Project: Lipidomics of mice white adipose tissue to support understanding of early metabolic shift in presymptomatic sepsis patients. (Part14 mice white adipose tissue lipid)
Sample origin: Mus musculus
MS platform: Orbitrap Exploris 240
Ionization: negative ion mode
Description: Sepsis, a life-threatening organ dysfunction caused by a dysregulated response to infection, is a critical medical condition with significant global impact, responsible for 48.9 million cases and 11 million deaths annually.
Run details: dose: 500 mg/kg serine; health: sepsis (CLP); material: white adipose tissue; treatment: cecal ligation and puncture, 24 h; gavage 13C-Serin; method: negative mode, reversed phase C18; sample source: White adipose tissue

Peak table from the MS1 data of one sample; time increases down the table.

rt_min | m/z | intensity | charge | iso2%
3.97 | 598.194 | 2.4e5 | 1 | 58
3.97 | 590.162 | 2.3e5 | 1 | 37
3.97 | 589.298 | 2.2e5 | 1 | -
3.97 | 472.333 | 1.8e5 | - | -
3.97 | 783.113 | 1.6e5 | 1 | 39
3.97 | 541.316 | 1.6e5 | 1 | -
3.99 | 782.497 | 4.1e5 | 1 | 14
4.00 | 580.180 | 3.3e5 | 1 | 57
4.00 | 570.151 | 2.2e5 | 1 | 99
4.00 | 590.209 | 1.6e5 | 1 | 25
4.01 | 709.513 | 1.7e5 | 1 | -
4.02 | 808.513 | 2.8e5 | 1 | -
4.04 | 671.099 | 3.2e5 | 1 | 35
4.04 | 384.196 | 1.9e5 | 1 | -
4.05 | 803.105 | 3.9e5 | 1 | 62
4.05 | 383.189 | 3.8e5 | - | -
4.05 | 412.192 | 3.6e5 | 1 | -
4.05 | 402.163 | 3.0e5 | 1 | 38
4.05 | 505.051 | 2.8e5 | 1 | 40
4.05 | 221.889 | 2.6e5 | - | -
4.05 | 650.458 | 1.8e5 | 1 | -
4.06 | 454.134 | 9.1e5 | 1 | 64
4.06 | 325.184 | 5.8e5 | 1 | -
4.06 | 448.099 | 4.5e5 | 1 | 10
4.06 | 421.226 | 4.0e5 | 1 | -
4.06 | 731.066 | 3.9e5 | 1 | 50
4.06 | 468.186 | 3.6e5 | 1 | 58
4.06 | 641.107 | 3.0e5 | 1 | 50
4.06 | 608.270 | 3.0e5 | 1 | 62
4.06 | 219.892 | 3.0e5 | - | -
4.06 | 504.116 | 2.9e5 | 1 | 60
4.06 | 445.239 | 2.8e5 | 1 | -
4.06 | 464.163 | 2.8e5 | 1 | 35
4.06 | 283.264 | 2.8e5 | 1 | -
4.06 | 297.153 | 2.6e5 | 1 | -
4.06 | 474.192 | 2.5e5 | 1 | -
4.06 | 495.221 | 2.1e5 | 1 | -
4.06 | 684.461 | 1.8e5 | 1 | -
4.06 | 618.299 | 1.8e5 | 1 | -
4.06 | 692.400 | 1.8e5 | 1 | 60
4.06 | 667.141 | 1.8e5 | - | -
4.06 | 652.259 | 1.6e5 | 1 | 74
4.06 | 265.148 | 1.4e5 | - | -
4.06 | 683.504 | 1.4e5 | 1 | -
4.06 | 478.215 | 1.3e5 | - | -
4.06 | 491.359 | 1.3e5 | 1 | -
4.06 | 668.142 | 1.3e5 | 1 | -
4.07 | 685.150 | 1.8e5 | 1 | 64
4.07 | 642.232 | 1.6e5 | 1 | 74
4.08 | 721.126 | 1.5e5 | 1 | 78
4.11 | 655.159 | 5.5e5 | 1 | 45
4.12 | 588.403 | 1.7e5 | 1 | -
4.13 | 510.197 | 7.0e5 | 1 | 57
4.13 | 546.174 | 6.6e5 | 1 | 90
4.13 | 604.461 | 5.8e5 | 1 | 9
4.13 | 297.047 | 4.7e5 | - | -
4.13 | 828.094 | 2.9e5 | 1 | 48
4.13 | 431.032 | 2.6e5 | 1 | 24
4.13 | 521.082 | 1.9e5 | 1 | 27
4.13 | 470.121 | 1.9e5 | 1 | 95
4.13 | 550.168 | 1.6e5 | 1 | -
4.13 | 224.027 | 1.5e5 | - | -
4.13 | 520.225 | 1.4e5 | 1 | 28
4.13 | 744.482 | 1.3e5 | 1 | -
4.14 | 818.065 | 3.4e5 | 1 | 88
4.14 | 425.306 | 1.6e5 | 1 | -
4.16 | 745.116 | 2.4e5 | 1 | 47
4.16 | 798.550 | 2.0e5 | 1 | 18
4.17 | 739.156 | 6.6e5 | 1 | 37
4.17 | 758.080 | 6.3e5 | 1 | 73
4.17 | 817.502 | 2.8e5 | 1 | 15
4.17 | 752.047 | 1.4e5 | 1 | -
4.18 | 662.476 | 4.0e5 | 1 | 12
4.18 | 748.052 | 3.5e5 | 1 | 90
4.18 | 768.109 | 2.4e5 | 1 | 46
4.18 | 519.103 | 1.8e5 | 1 | 28
4.18 | 257.819 | 1.8e5 | - | -
4.19 | 544.157 | 1.3e5 | 1 | 71
4.20 | 803.104 | 1.3e5 | 1 | 65
4.22 | 255.822 | 1.8e5 | - | -
4.23 | 516.427 | 1.4e5 | 1 | -
4.25 | 558.173 | 2.7e5 | - | -
4.25 | 560.170 | 2.6e5 | 1 | 34
4.25 | 568.202 | 1.5e5 | 1 | 65
4.25 | 808.513 | 1.3e5 | 1 | 23
4.27 | 341.049 | 2.1e5 | 1 | -
4.28 | 818.065 | 3.4e5 | 1 | 74
4.28 | 799.140 | 2.8e5 | 1 | 60
4.28 | 810.034 | 2.0e5 | 1 | 45
4.28 | 828.094 | 1.8e5 | 1 | 53
4.28 | 808.037 | 1.7e5 | 1 | -
4.28 | 504.135 | 1.5e5 | - | -
4.30 | 664.434 | 6.9e5 | 1 | 10
4.31 | 207.837 | 3.9e5 | - | -
4.31 | 793.502 | 1.8e5 | 1 | -
4.33 | 819.517 | 5.5e5 | 1 | 16
4.34 | 688.491 | 5.5e5 | 1 | 8
4.34 | 626.419 | 2.6e5 | 1 | -
4.34 | 432.123 | 1.5e5 | - | -
4.35 | 475.266 | 8.3e5 | 1 | -
4.35 | 484.162 | 5.2e5 | 1 | 67
4.35 | 474.133 | 4.0e5 | 1 | 93
4.35 | 656.160 | 2.8e5 | 1 | 28
4.35 | 474.270 | 2.0e5 | - | -
4.35 | 494.191 | 1.9e5 | 1 | 33
4.35 | 430.126 | 1.5e5 | - | -
4.35 | 483.166 | 1.4e5 | - | -
4.36 | 686.476 | 5.2e5 | 1 | -
4.36 | 789.144 | 3.1e5 | 1 | 56
4.36 | 229.920 | 2.8e5 | - | -
4.36 | 717.104 | 1.9e5 | 1 | 60
4.36 | 570.173 | 1.8e5 | 1 | 95
4.36 | 700.260 | 1.3e5 | - | -
4.38 | 215.868 | 5.2e5 | - | -
4.38 | 239.949 | 3.5e5 | - | -
4.38 | 225.897 | 3.4e5 | - | -
4.38 | 461.116 | 2.5e5 | 1 | 28
4.38 | 690.230 | 1.8e5 | 1 | 106
4.38 | 849.112 | 1.5e5 | 1 | 75
4.38 | 802.502 | 1.3e5 | 1 | -
4.39 | 803.105 | 4.8e5 | 1 | 71
4.39 | 574.451 | 4.2e5 | 1 | 10
4.39 | 217.866 | 3.8e5 | - | -
4.39 | 934.066 | 1.6e5 | 1 | 58
4.39 | 731.065 | 1.4e5 | 1 | 56
4.40 | 555.332 | 2.6e5 | - | -
4.41 | 562.168 | 6.6e5 | 1 | 9
4.41 | 559.306 | 4.1e5 | 1 | -
4.41 | 612.209 | 3.0e5 | 1 | 54
4.41 | 602.181 | 2.7e5 | 1 | 92
4.41 | 486.348 | 2.6e5 | - | -
4.41 | 231.918 | 2.1e5 | - | -
4.41 | 556.178 | 1.4e5 | - | -
4.42 | 774.528 | 4.5e5 | 1 | -
4.42 | 905.113 | 3.5e5 | 1 | 57
4.42 | 924.038 | 3.4e5 | 1 | 98
4.42 | 603.314 | 2.9e5 | 1 | -
4.42 | 914.009 | 2.1e5 | 1 | -
4.43 | 916.007 | 2.5e5 | 1 | 48
4.43 | 824.145 | 2.4e5 | 1 | 36
4.44 | 860.066 | 4.5e5 | 1 | 74
4.44 | 875.142 | 4.2e5 | 1 | 57
4.44 | 850.037 | 3.3e5 | 1 | 83
4.44 | 831.114 | 2.8e5 | 1 | 66
4.44 | 797.126 | 2.7e5 | 1 | -
4.44 | 818.066 | 2.4e5 | 1 | 70
4.44 | 828.095 | 1.8e5 | 1 | -
4.45 | 778.502 | 3.2e5 | 2 | -
4.45 | 593.122 | 2.7e5 | 1 | 43
4.45 | 824.566 | 2.2e5 | 1 | 17
4.45 | 772.025 | 1.5e5 | 1 | -
4.46 | 784.050 | 9.6e5 | 1 | 38
4.46 | 788.075 | 5.5e5 | 1 | 85
4.46 | 727.102 | 4.9e5 | 1 | 47
4.46 | 778.013 | 4.7e5 | 1 | -
4.46 | 755.961 | 2.8e5 | 1 | 46
4.46 | 798.098 | 2.7e5 | 1 | 46
4.46 | 824.003 | 2.7e5 | 1 | 82
4.46 | 855.503 | 2.4e5 | 1 | 15
4.46 | 753.964 | 2.0e5 | 1 | -
4.46 | 639.128 | 1.8e5 | 1 | 39
4.47 | 724.513 | 2.4e5 | 1 | -
4.47 | 695.130 | 1.9e5 | 1 | 52
4.47 | 714.054 | 1.8e5 | 1 | 64
4.47 | 834.033 | 1.3e5 | 1 | 80
4.49 | 736.492 | 2.8e5 | 1 | -
4.49 | 588.403 | 2.1e5 | 1 | -
4.49 | 750.529 | 1.4e5 | 1 | 26
4.49 | 779.468 | 1.3e5 | 1 | -
4.51 | 660.461 | 2.9e5 | 1 | -
4.52 | 608.226 | 1.6e5 | 1 | 88
4.53 | 346.177 | 3.0e5 | 1 | -
4.53 | 618.254 | 2.1e5 | 1 | 71
4.54 | 656.284 | 4.1e5 | 1 | 104
4.54 | 666.312 | 3.7e5 | 1 | 65
4.54 | 618.477 | 3.6e5 | 1 | -
4.54 | 574.451 | 2.2e5 | 1 | -
4.54 | 818.555 | 1.8e5 | 1 | -
4.55 | 766.502 | 1.4e5 | 1 | -
4.56 | 562.186 | 4.2e5 | 1 | 54
4.56 | 560.190 | 3.1e5 | 1 | -
4.56 | 239.903 | 1.5e5 | - | -
4.56 | 570.218 | 1.5e5 | 1 | 76
4.56 | 489.360 | 1.3e5 | 1 | 68
4.57 | 693.379 | 3.3e5 | 1 | -
4.57 | 526.207 | 1.8e5 | 1 | 65
4.57 | 953.121 | 1.7e5 | - | -
4.57 | 954.122 | 1.7e5 | 1 | 70
4.57 | 352.853 | 1.3e5 | - | -
4.58 | 692.247 | 8.9e5 | 1 | 95
4.58 | 702.275 | 6.9e5 | 1 | 72
4.58 | 519.103 | 3.5e5 | 1 | 28
4.58 | 696.242 | 3.1e5 | 1 | 16
4.58 | 229.874 | 2.8e5 | - | -
4.58 | 789.144 | 2.5e5 | 1 | 56
4.61 | 661.439 | 3.8e5 | 1 | 12
4.61 | 669.120 | 2.4e5 | 1 | 34
4.61 | 830.554 | 1.6e5 | 1 | -
4.62 | 219.845 | 8.2e5 | - | -
4.62 | 221.842 | 5.7e5 | - | -
